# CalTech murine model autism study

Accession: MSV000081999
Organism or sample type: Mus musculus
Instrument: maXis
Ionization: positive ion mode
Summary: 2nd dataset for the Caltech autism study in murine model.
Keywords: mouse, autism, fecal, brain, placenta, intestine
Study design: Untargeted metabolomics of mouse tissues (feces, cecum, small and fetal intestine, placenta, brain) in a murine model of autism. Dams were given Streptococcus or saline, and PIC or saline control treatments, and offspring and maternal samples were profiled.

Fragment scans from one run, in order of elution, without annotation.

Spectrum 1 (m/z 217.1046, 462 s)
m/z 217.103/100;212.995/8;195.024/6;194.982/4;175.121/6;174.956/7;153.064/7;151.936/5;135.923/9;112.964/7.

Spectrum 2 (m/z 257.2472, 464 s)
m/z 257.244/100;235.874/6;235.163/14;233.936/12;212.082/8;198.866/7;197.937/5;194.982/10;181.095/13;173.152/16;140.907/11;139.115/11;138.903/6;127.109/6;125.095/11;95.088/9;82.941/11.

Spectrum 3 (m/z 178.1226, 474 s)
m/z 178.120/100;158.991/9;153.935/12;119.026/9;101.071/8;74.930/9.

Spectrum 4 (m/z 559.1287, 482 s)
m/z 559.127/100;552.876/5;549.099/8;536.989/6;533.925/5;441.182/6;434.189/6;431.182/5;393.751/6;373.113/5;354.083/7;309.020/6;308.231/9;278.916/6;191.944/5;179.066/8;138.902/5;80.947/5.

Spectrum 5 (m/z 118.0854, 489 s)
m/z 118.086/100;98.967/9.

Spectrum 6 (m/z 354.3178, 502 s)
m/z 354.316/76;352.782/11;331.301/100;331.226/8;329.719/9;315.217/8;313.294/12;312.976/12;308.897/8;262.882/8;224.934/11;221.149/8;184.076/17;161.099/9;107.052/8;99.063/8;77.003/20;75.026/10.

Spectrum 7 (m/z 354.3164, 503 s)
m/z 354.320/100;349.313/11;335.111/12;332.964/9;332.306/17;331.302/75;313.284/9;272.099/11;264.279/13;200.861/8;194.025/11;149.096/9;129.074/15;125.029/10;117.076/18;96.037/8;79.051/8;75.020/13.

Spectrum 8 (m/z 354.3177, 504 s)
m/z 354.318/100;332.312/32;332.261/11;331.301/90;316.102/13;313.392/12;313.288/20;289.255/16;270.912/13;225.049/15;201.863/12;140.998/11;131.087/12;111.114/11;107.052/12;99.062/11;77.004/13;75.025/16.

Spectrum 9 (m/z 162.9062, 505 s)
m/z 162.905/100;156.964/10;153.953/10;146.095/10;143.959/18;135.967/11;134.969/13;131.025/12;130.020/18;127.976/9;120.080/12;117.978/27;117.960/38;116.070/13;102.998/14;84.956/14;82.064/12;78.032/8.

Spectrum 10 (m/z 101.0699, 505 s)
m/z 101.068/100;98.010/11;86.093/10.

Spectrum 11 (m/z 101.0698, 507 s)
m/z 101.070/100;99.529/6;89.474/5.

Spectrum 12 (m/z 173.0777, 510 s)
m/z 173.079/100;169.945/8;155.091/10;151.931/12;149.939/13;147.002/6;133.930/8;132.971/8;125.960/8.
